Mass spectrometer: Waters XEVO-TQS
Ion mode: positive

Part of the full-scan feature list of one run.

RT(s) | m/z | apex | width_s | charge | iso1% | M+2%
1023 | 165.081 | 4.6e6 | 76 | - | - | -
1023 | 200.924 | 3.8e6 | 73 | - | - | -
1023 | 137.815 | 3.3e6 | 44 | - | - | -
1023 | 154.008 | 3.3e6 | 47 | - | - | -
1023 | 311.589 | 3.3e6 | 44 | - | - | -
1023 | 135.831 | 2.8e6 | 35 | - | - | -
1023 | 168.089 | 2.8e6 | 16 | - | - | -
1026 | 200.988 | 4.8e6 | 41 | - | - | -
1026 | 407.917 | 4.3e6 | 32 | - | - | -
1026 | 228.126 | 3.9e6 | 19 | - | - | -
1026 | 364.073 | 3.9e6 | 79 | - | - | -
1026 | 193.051 | 3.2e6 | 22 | - | - | -
1026 | 276.002 | 3.1e6 | 25 | - | - | -
1026 | 200.732 | 3.0e6 | 41 | - | - | -
1026 | 153.112 | 2.9e6 | 19 | - | - | -
1026 | 184.219 | 2.8e6 | 57 | - | - | -
1026 | 138.135 | 2.7e6 | 28 | - | - | -
1026 | 224.094 | 2.4e6 | 25 | - | - | -
1030 | 141.655 | 4.3e6 | 89 | - | - | -
1030 | 363.817 | 3.9e6 | 104 | - | - | -
1030 | 101.780 | 3.6e6 | 32 | - | - | -
1030 | 354.152 | 3.4e6 | 32 | - | - | -
1030 | 162.905 | 3.4e6 | 47 | - | - | -
1030 | 434.927 | 3.0e6 | 25 | - | - | -
1030 | 223.774 | 2.9e6 | 19 | - | - | -
1033 | 304.932 | 5.6e6 | 218 | - | - | -
1033 | 154.776 | 4.3e6 | 66 | - | - | -
1033 | 162.969 | 3.9e6 | 44 | - | - | -
1033 | 152.664 | 3.7e6 | 32 | - | - | -
1036 | 164.697 | 4.3e6 | 47 | - | - | -
1036 | 81.042 | 4.1e6 | 66 | - | - | -
1036 | 192.091 | 3.3e6 | 51 | - | - | -
1036 | 204.892 | 3.0e6 | 25 | - | - | -
1039 | 148.696 | 4.1e6 | 25 | - | - | -
1039 | 165.209 | 3.7e6 | 44 | - | - | -
1039 | 153.752 | 3.7e6 | 82 | - | - | -
1039 | 137.751 | 2.8e6 | 47 | - | - | -
1042 | 363.689 | 4.3e6 | 76 | - | - | -
1042 | 155.160 | 3.8e6 | 57 | - | - | -
1042 | 102.164 | 3.7e6 | 57 | - | - | -
1042 | 346.280 | 3.5e6 | 22 | - | - | -
1045 | 278.626 | 5.3e6 | 253 | - | - | -
1045 | 154.584 | 4.0e6 | 73 | - | - | -
1045 | 163.033 | 3.7e6 | 28 | - | - | -
1045 | 195.100 | 3.5e6 | 47 | - | - | -
1045 | 181.531 | 3.4e6 | 60 | - | - | -
1045 | 192.923 | 3.2e6 | 13 | - | - | -
1045 | 111.061 | 3.1e6 | 19 | - | - | -
1045 | 122.966 | 3.1e6 | 32 | - | - | -
1045 | 210.141 | 3.0e6 | 35 | - | - | -
1049 | 304.740 | 5.5e6 | 209 | - | - | -
1049 | 97.876 | 4.7e6 | 139 | - | - | -
1049 | 183.259 | 3.6e6 | 32 | - | - | -
1052 | 304.804 | 5.2e6 | 177 | - | - | -
1052 | 148.760 | 4.9e6 | 44 | - | - | -
1052 | 199.260 | 4.5e6 | 139 | - | - | -
1052 | 168.089 | 4.1e6 | 25 | - | - | -
1052 | 101.908 | 3.9e6 | 82 | - | - | -
1052 | 201.692 | 3.5e6 | 35 | - | - | -
1052 | 206.877 | 3.5e6 | 57 | - | - | -
1052 | 168.153 | 3.4e6 | 22 | - | - | -
1052 | 152.856 | 3.4e6 | 16 | - | - | -
1052 | 242.783 | 2.9e6 | 28 | - | - | -
1055 | 149.080 | 4.2e6 | 120 | - | - | -
1055 | 137.879 | 4.2e6 | 28 | - | - | -
1055 | 247.008 | 2.8e6 | 25 | - | - | -
1055 | 305.444 | 2.7e6 | 22 | - | - | -
1058 | 202.012 | 5.0e6 | 70 | - | - | -
1058 | 337.703 | 4.0e6 | 51 | - | - | -
1058 | 279.266 | 3.8e6 | 54 | - | - | -
1058 | 228.062 | 3.6e6 | 79 | - | - | -
1058 | 354.088 | 3.5e6 | 70 | - | - | -
1058 | 276.002 | 3.5e6 | 28 | - | - | -
1058 | 148.632 | 3.5e6 | 47 | - | - | -
1061 | 117.845 | 4.8e6 | 85 | - | - | -
1061 | 210.013 | 4.8e6 | 44 | - | - | -
1061 | 210.205 | 3.9e6 | 16 | - | - | -
1061 | 135.959 | 3.8e6 | 35 | - | - | -
1061 | 167.257 | 3.5e6 | 32 | - | - | -
1061 | 195.036 | 3.4e6 | 47 | - | - | -
1061 | 153.176 | 3.0e6 | 25 | - | - | -
1061 | 182.491 | 2.9e6 | 35 | - | - | -
1064 | 304.548 | 5.2e6 | 180 | - | - | -
1064 | 338.215 | 5.1e6 | 28 | - | - | -
1064 | 304.612 | 4.0e6 | 120 | - | - | -
1064 | 184.987 | 3.7e6 | 89 | - | - | -
1064 | 166.553 | 3.3e6 | 22 | - | - | -
1064 | 364.137 | 3.2e6 | 47 | - | - | -
1064 | 201.052 | 3.2e6 | 32 | - | - | -
1064 | 226.334 | 3.1e6 | 25 | - | - | -
1064 | 194.908 | 2.9e6 | 19 | - | - | -
1068 | 337.831 | 5.1e6 | 92 | - | - | -
1068 | 125.334 | 4.6e6 | 41 | - | - | -
1068 | 338.023 | 4.3e6 | 54 | - | - | -
1068 | 224.030 | 3.4e6 | 32 | - | - | -
1068 | 200.860 | 3.2e6 | 35 | - | - | -
1071 | 345.896 | 8.1e6 | 285 | - | - | -
1071 | 337.959 | 4.2e6 | 95 | - | - | -
1071 | 337.895 | 4.0e6 | 44 | - | - | -
1071 | 121.558 | 3.9e6 | 41 | - | - | -
1071 | 338.151 | 3.9e6 | 41 | - | - | -
1071 | 333.543 | 3.8e6 | 47 | - | - | -
1074 | 278.690 | 6.8e6 | 228 | - | - | -
1074 | 209.821 | 4.7e6 | 101 | - | - | -
1074 | 227.870 | 4.4e6 | 44 | - | - | -
1074 | 142.167 | 3.9e6 | 38 | - | - | -
1074 | 207.069 | 3.6e6 | 32 | - | - | -
1074 | 122.774 | 3.5e6 | 41 | - | - | -
1074 | 184.923 | 3.3e6 | 32 | - | - | -
1077 | 124.822 | 8.7e6 | 297 | - | - | -
1077 | 363.625 | 4.1e6 | 41 | - | - | -
1077 | 153.048 | 3.8e6 | 79 | - | - | -
1077 | 201.692 | 3.8e6 | 22 | - | - | -
1077 | 170.906 | 3.8e6 | 28 | - | - | -
1077 | 353.896 | 3.7e6 | 82 | - | - | -
1077 | 198.492 | 3.5e6 | 22 | - | - | -
1077 | 118.165 | 3.3e6 | 35 | - | - | -
1080 | 223.710 | 4.2e6 | 28 | - | - | -
1080 | 165.145 | 3.8e6 | 85 | - | - | -
1080 | 338.087 | 3.7e6 | 51 | - | - | -
1080 | 154.008 | 3.5e6 | 60 | - | - | -
1080 | 123.094 | 3.2e6 | 25 | - | - | -
1080 | 154.200 | 3.2e6 | 38 | - | - | -
1083 | 185.115 | 4.3e6 | 82 | - | - | -
1083 | 126.038 | 4.3e6 | 63 | - | - | -
1083 | 354.024 | 4.1e6 | 79 | - | - | -
1083 | 210.717 | 3.5e6 | 25 | - | - | -
1083 | 192.155 | 3.4e6 | 28 | - | - | -
1086 | 274.658 | 5.1e6 | 155 | - | - | -
1086 | 274.594 | 4.6e6 | 51 | - | - | -
1086 | 363.753 | 4.5e6 | 130 | - | - | -
1086 | 305.316 | 4.5e6 | 101 | - | - | -
1086 | 223.774 | 4.2e6 | 63 | - | - | -
1086 | 226.334 | 4.2e6 | 60 | - | - | -
1086 | 154.072 | 3.8e6 | 41 | - | - | -
1086 | 208.989 | 3.7e6 | 22 | - | - | -
1086 | 224.094 | 3.6e6 | 41 | - | - | -
1086 | 361.129 | 3.5e6 | 41 | - | - | -
1086 | 111.061 | 3.4e6 | 28 | - | - | -
1090 | 345.640 | 6.1e6 | 263 | - | - | -
1090 | 363.881 | 4.7e6 | 171 | - | - | -
1090 | 151.768 | 4.4e6 | 54 | - | - | -
1090 | 148.824 | 4.2e6 | 70 | - | - | -
1090 | 163.225 | 4.1e6 | 25 | - | - | -
1090 | 171.226 | 3.7e6 | 22 | - | - | -
1090 | 137.751 | 3.7e6 | 32 | - | - | -
1090 | 146.520 | 3.7e6 | 79 | - | - | -
1090 | 117.973 | 3.4e6 | 38 | - | - | -
1090 | 137.879 | 3.1e6 | 35 | - | - | -
1093 | 331.559 | 4.5e6 | 123 | - | - | -
1093 | 153.880 | 4.3e6 | 54 | - | - | -
1093 | 181.531 | 4.3e6 | 25 | - | - | -
1093 | 312.357 | 3.9e6 | 22 | - | - | -
1093 | 242.847 | 3.7e6 | 32 | - | - | -
1093 | 192.091 | 3.1e6 | 19 | - | - | -
1096 | 131.671 | 7.5e6 | 215 | - | - | -
1096 | 165.273 | 2.9e6 | 32 | - | - | -
1099 | 132.183 | 1.0e7 | 253 | - | - | -
1099 | 152.792 | 5.5e6 | 66 | - | - | -
1099 | 113.813 | 3.5e6 | 51 | - | - | -
1099 | 309.989 | 2.8e6 | 35 | - | - | -
1102 | 131.607 | 6.7e6 | 212 | - | - | -
1102 | 346.216 | 5.2e6 | 218 | - | - | -
1102 | 124.374 | 4.9e6 | 133 | - | - | -
1102 | 198.556 | 4.6e6 | 127 | - | - | -
1102 | 125.910 | 4.6e6 | 139 | - | - | -
1102 | 363.689 | 3.8e6 | 16 | - | - | -
1102 | 114.005 | 3.6e6 | 54 | - | - | -
1102 | 138.071 | 3.5e6 | 32 | - | - | -
1102 | 207.837 | 3.4e6 | 28 | - | - | -
1105 | 146.584 | 5.2e6 | 28 | - | - | -
1105 | 210.845 | 5.1e6 | 57 | - | - | -
1105 | 246.944 | 4.5e6 | 73 | - | - | -
1105 | 278.498 | 4.4e6 | 47 | - | - | -
1105 | 242.975 | 4.4e6 | 28 | - | - | -
1105 | 246.688 | 4.1e6 | 47 | - | - | -
1105 | 206.813 | 4.0e6 | 60 | - | - | -
1105 | 205.020 | 3.5e6 | 54 | - | - | -
1109 | 124.310 | 1.0e7 | 329 | - | - | -
1109 | 305.188 | 6.1e6 | 206 | - | - | -
1109 | 209.629 | 4.9e6 | 38 | - | - | -
1109 | 247.136 | 4.2e6 | 22 | - | - | -
1109 | 353.768 | 4.2e6 | 22 | - | - | -
1109 | 363.945 | 4.2e6 | 149 | - | - | -
1109 | 151.832 | 3.6e6 | 38 | - | - | -
1109 | 117.909 | 3.4e6 | 19 | - | - | -
1112 | 132.055 | 1.0e7 | 237 | - | - | -
1112 | 110.101 | 4.4e6 | 70 | - | - | -
1112 | 353.960 | 4.4e6 | 101 | - | - | -
1112 | 208.797 | 3.7e6 | 35 | - | - | -
1112 | 151.000 | 3.6e6 | 19 | - | - | -
1112 | 243.103 | 3.5e6 | 41 | - | - | -
1112 | 246.816 | 3.5e6 | 16 | - | - | -
1115 | 149.976 | 1.1e7 | 234 | - | - | -
1115 | 125.078 | 9.9e6 | 285 | - | - | -
1115 | 346.088 | 7.4e6 | 168 | - | - | -
1115 | 164.825 | 5.7e6 | 155 | - | - | -
1115 | 102.100 | 5.2e6 | 25 | - | - | -
1115 | 148.760 | 4.0e6 | 41 | - | - | -
1115 | 125.718 | 3.6e6 | 63 | - | - | -
1118 | 131.863 | 9.5e6 | 256 | - | - | -
1118 | 124.886 | 9.2e6 | 301 | - | - | -
1118 | 278.818 | 7.3e6 | 288 | - | - | -
1118 | 345.960 | 7.1e6 | 288 | - | - | -
1118 | 226.270 | 6.9e6 | 171 | - | - | -
1118 | 345.832 | 6.9e6 | 278 | - | - | -
1118 | 279.202 | 6.4e6 | 209 | - | - | -
1118 | 346.280 | 5.0e6 | 60 | - | - | -
1118 | 279.266 | 4.6e6 | 73 | - | - | -
1118 | 126.166 | 4.5e6 | 47 | - | - | -
1118 | 361.193 | 3.8e6 | 111 | - | - | -
1118 | 358.889 | 3.2e6 | 22 | - | - | -
1121 | 346.024 | 7.5e6 | 240 | - | - | -
1121 | 153.944 | 5.4e6 | 47 | - | - | -
1121 | 195.164 | 4.4e6 | 28 | - | - | -
1121 | 149.144 | 4.4e6 | 92 | - | - | -
1121 | 364.137 | 4.1e6 | 57 | - | - | -
1121 | 364.073 | 3.6e6 | 25 | - | - | -
1124 | 131.799 | 1.1e7 | 206 | - | - | -
1124 | 150.104 | 1.0e7 | 218 | - | - | -
1124 | 132.247 | 9.6e6 | 212 | - | - | -
1124 | 227.742 | 4.7e6 | 47 | - | - | -
1124 | 204.956 | 4.5e6 | 32 | - | - | -
1124 | 137.943 | 4.2e6 | 28 | - | - | -
1124 | 126.230 | 4.1e6 | 28 | - | - | -
1128 | 132.119 | 9.5e6 | 234 | - | - | -
1128 | 168.089 | 6.0e6 | 66 | - | - | -
1128 | 152.728 | 4.8e6 | 32 | - | - | -
1128 | 275.106 | 4.8e6 | 190 | - | - | -
1128 | 345.512 | 4.4e6 | 82 | - | - | -
1128 | 138.135 | 3.6e6 | 32 | - | - | -
1128 | 150.808 | 3.5e6 | 22 | - | - | -
1131 | 170.970 | 4.8e6 | 51 | - | - | -
1131 | 154.776 | 4.7e6 | 73 | - | - | -
1131 | 145.240 | 4.5e6 | 51 | - | - | -
1131 | 208.925 | 4.1e6 | 63 | - | - | -
1131 | 206.941 | 4.1e6 | 44 | - | - | -
1131 | 242.783 | 4.0e6 | 44 | - | - | -
1131 | 114.197 | 3.9e6 | 19 | - | - | -
1131 | 147.160 | 3.8e6 | 54 | - | - | -
1131 | 247.008 | 3.7e6 | 54 | - | - | -
1131 | 208.989 | 3.6e6 | 25 | - | - | -
1134 | 150.232 | 9.5e6 | 193 | - | - | -
1134 | 149.592 | 7.4e6 | 187 | - | - | -
1134 | 346.152 | 6.9e6 | 272 | - | - | -
1134 | 312.293 | 6.7e6 | 206 | - | - | -
1134 | 336.679 | 6.1e6 | 180 | - | - | -
1134 | 207.069 | 4.9e6 | 25 | - | - | -
1134 | 167.193 | 4.7e6 | 117 | - | - | -
1134 | 114.133 | 4.5e6 | 38 | - | - | -
1134 | 148.952 | 4.4e6 | 44 | - | - | -
1134 | 227.806 | 3.8e6 | 54 | - | - | -
1134 | 194.844 | 3.3e6 | 25 | - | - | -
1137 | 125.142 | 9.5e6 | 297 | - | - | -
1137 | 202.204 | 5.8e6 | 152 | - | - | -
1137 | 227.870 | 4.3e6 | 32 | - | - | -
1137 | 360.745 | 4.2e6 | 47 | - | - | -
1137 | 274.722 | 4.1e6 | 168 | - | - | -
1137 | 149.208 | 4.1e6 | 19 | - | - | -
1137 | 210.205 | 3.5e6 | 32 | - | - | -
1137 | 138.007 | 3.4e6 | 22 | - | - | -
1140 | 124.950 | 1.0e7 | 313 | - | - | -
1140 | 131.735 | 9.5e6 | 244 | - | - | -
1140 | 149.656 | 8.8e6 | 215 | - | - | -
1140 | 278.562 | 5.3e6 | 228 | - | - | -
1140 | 275.170 | 5.1e6 | 85 | - | - | -
1140 | 227.038 | 4.1e6 | 16 | - | - | -
1140 | 225.502 | 4.0e6 | 16 | - | - | -
1140 | 363.817 | 3.9e6 | 19 | - | - | -
1140 | 354.024 | 3.8e6 | 35 | - | - | -
1143 | 312.357 | 4.6e6 | 51 | - | - | -
1143 | 304.676 | 4.5e6 | 209 | - | - | -
1143 | 227.998 | 4.3e6 | 63 | - | - | -
1143 | 224.094 | 4.3e6 | 22 | - | - | -
1143 | 363.945 | 4.0e6 | 47 | - | - | -
1143 | 246.880 | 3.9e6 | 32 | - | - | -
1143 | 142.231 | 3.9e6 | 28 | - | - | -
1143 | 247.072 | 3.9e6 | 63 | - | - | -
1143 | 346.280 | 3.8e6 | 25 | - | - | -
1143 | 274.530 | 3.3e6 | 16 | - | - | -
1147 | 126.038 | 5.3e6 | 104 | - | - | -
1147 | 275.042 | 5.1e6 | 244 | - | - | -
1147 | 223.902 | 4.6e6 | 136 | - | - | -
1147 | 242.847 | 4.0e6 | 19 | - | - | -
1147 | 167.513 | 3.5e6 | 25 | - | - | -
1150 | 125.014 | 1.0e7 | 272 | - | - | -
1150 | 199.260 | 4.6e6 | 19 | - | - | -
1150 | 242.911 | 4.4e6 | 95 | - | - | -
1150 | 363.753 | 4.0e6 | 22 | - | - | -
1150 | 149.528 | 4.0e6 | 22 | - | - | -
1150 | 251.680 | 3.4e6 | 16 | - | - | -
1153 | 126.102 | 6.0e6 | 136 | - | - | -
1153 | 101.844 | 4.7e6 | 66 | - | - | -
1153 | 113.941 | 4.5e6 | 54 | - | - | -
1153 | 185.115 | 4.4e6 | 41 | - | - | -
1156 | 131.991 | 1.1e7 | 231 | - | - | -
1156 | 149.912 | 9.9e6 | 228 | - | - | -
1156 | 312.165 | 8.0e6 | 285 | - | - | -
1156 | 150.296 | 7.7e6 | 165 | - | - | -
1156 | 124.630 | 6.5e6 | 259 | - | - | -
1156 | 162.969 | 5.8e6 | 63 | - | - | -
1156 | 125.334 | 4.7e6 | 82 | - | - | -
1156 | 153.112 | 4.7e6 | 35 | - | - | -
1156 | 154.136 | 4.1e6 | 22 | - | - | -
1159 | 150.040 | 1.1e7 | 244 | - | - | -
1159 | 149.720 | 9.3e6 | 206 | - | - | -
1159 | 279.074 | 6.8e6 | 244 | - | - | -
1159 | 131.543 | 6.1e6 | 165 | - | - | -
1159 | 251.744 | 5.2e6 | 47 | - | - | -
1159 | 150.360 | 4.7e6 | 70 | - | - | -
1159 | 243.039 | 4.4e6 | 41 | - | - | -
1159 | 144.408 | 4.2e6 | 19 | - | - | -
1159 | 337.191 | 4.0e6 | 13 | - | - | -
1159 | 303.588 | 3.9e6 | 54 | - | - | -
1159 | 354.152 | 3.4e6 | 19 | - | - | -
1162 | 223.838 | 4.4e6 | 16 | - | - | -
1162 | 195.100 | 4.1e6 | 47 | - | - | -
1162 | 171.226 | 3.5e6 | 32 | - | - | -
1166 | 125.206 | 9.8e6 | 250 | - | - | -
1166 | 210.653 | 6.7e6 | 85 | - | - | -
1166 | 154.008 | 5.2e6 | 28 | - | - | -
1166 | 208.669 | 3.6e6 | 22 | - | - | -
1169 | 124.694 | 8.1e6 | 237 | - | - | -
1169 | 279.138 | 6.3e6 | 240 | - | - | -
1169 | 146.520 | 4.8e6 | 16 | - | - | -
1169 | 151.960 | 4.3e6 | 16 | - | - | -
1169 | 111.061 | 3.8e6 | 25 | - | - | -
1169 | 223.966 | 3.7e6 | 32 | - | - | -
1172 | 149.784 | 1.0e7 | 215 | - | - | -
1172 | 124.566 | 5.1e6 | 187 | - | - | -
1175 | 124.758 | 8.2e6 | 275 | - | - | -
1175 | 278.946 | 7.4e6 | 285 | - | - | -
1175 | 210.141 | 5.3e6 | 146 | - | - | -
1175 | 275.170 | 4.4e6 | 22 | - | - | -
1175 | 242.719 | 4.0e6 | 73 | - | - | -
1175 | 274.658 | 3.9e6 | 41 | - | - | -
1175 | 224.158 | 3.8e6 | 38 | - | - | -
1175 | 304.612 | 3.6e6 | 19 | - | - | -
1178 | 97.684 | 5.0e6 | 22 | - | - | -
1178 | 353.832 | 4.9e6 | 32 | - | - | -
1181 | 131.927 | 1.0e7 | 253 | - | - | -
1181 | 279.010 | 7.5e6 | 244 | - | - | -
1181 | 368.105 | 4.1e6 | 38 | - | - | -
1181 | 149.016 | 4.0e6 | 28 | - | - | -
1181 | 336.679 | 3.9e6 | 19 | - | - | -
1181 | 154.072 | 3.9e6 | 54 | - | - | -
1185 | 149.848 | 1.2e7 | 228 | - | - | -
1185 | 136.727 | 5.5e6 | 76 | - | - | -
1185 | 274.914 | 5.3e6 | 212 | - | - | -
1185 | 137.175 | 5.1e6 | 47 | - | - | -
1188 | 137.239 | 4.8e6 | 44 | - | - | -
1188 | 226.910 | 4.5e6 | 25 | - | - | -
1191 | 136.855 | 6.0e6 | 89 | - | - | -
1191 | 242.655 | 4.4e6 | 38 | - | - | -
1191 | 226.846 | 4.4e6 | 35 | - | - | -
1194 | 125.270 | 8.1e6 | 225 | - | - | -
1194 | 136.791 | 6.1e6 | 54 | - | - | -
1194 | 101.780 | 6.0e6 | 25 | - | - | -
1197 | 132.311 | 7.2e6 | 231 | - | - | -
1197 | 135.447 | 6.5e6 | 47 | - | - | -
1197 | 274.786 | 5.1e6 | 89 | - | - | -
1197 | 154.584 | 5.1e6 | 57 | - | - | -
1197 | 114.005 | 4.9e6 | 32 | - | - | -
1197 | 208.605 | 4.6e6 | 25 | - | - | -
1197 | 224.926 | 4.0e6 | 25 | - | - | -
1200 | 311.845 | 9.6e6 | 288 | - | - | -
1200 | 226.014 | 9.4e6 | 278 | - | - | -
1200 | 227.038 | 4.4e6 | 32 | - | - | -
1204 | 226.142 | 9.3e6 | 291 | - | - | -
1204 | 136.983 | 6.2e6 | 73 | - | - | -
1207 | 150.168 | 1.0e7 | 225 | - | - | -
1207 | 227.678 | 4.9e6 | 19 | - | - | -
1207 | 185.883 | 4.4e6 | 16 | - | - | -
1210 | 136.407 | 6.8e6 | 63 | - | - | -
1210 | 278.882 | 6.7e6 | 253 | - | - | -
1210 | 225.566 | 6.5e6 | 193 | - | - | -
1210 | 137.111 | 5.4e6 | 76 | - | - | -
1213 | 278.754 | 6.3e6 | 259 | - | - | -
1213 | 199.836 | 5.2e6 | 41 | - | - | -
1213 | 211.229 | 4.7e6 | 25 | - | - | -
1213 | 309.797 | 4.5e6 | 19 | - | - | -
1213 | 199.964 | 4.4e6 | 76 | - | - | -
1213 | 216.861 | 4.0e6 | 28 | - | - | -
1216 | 311.909 | 1.1e7 | 263 | - | - | -
1216 | 311.973 | 1.1e7 | 240 | - | - | -
1216 | 312.229 | 7.3e6 | 212 | - | - | -
1216 | 137.047 | 6.0e6 | 73 | - | - | -
1216 | 125.846 | 5.0e6 | 149 | - | - | -
1216 | 312.357 | 4.5e6 | 28 | - | - | -
1219 | 140.823 | 5.3e6 | 35 | - | - | -
1219 | 154.520 | 5.0e6 | 63 | - | - | -
1219 | 126.166 | 4.8e6 | 54 | - | - | -
1219 | 309.861 | 4.7e6 | 35 | - | - | -
1223 | 125.974 | 5.0e6 | 215 | - | - | -
1223 | 203.996 | 4.0e6 | 16 | - | - | -
1226 | 311.525 | 6.2e6 | 168 | - | - | -
1226 | 225.502 | 4.2e6 | 35 | - | - | -
1229 | 225.758 | 1.0e7 | 310 | - | - | -
1232 | 199.772 | 6.1e6 | 51 | - | - | -
1235 | 332.711 | 5.5e6 | 38 | - | - | -
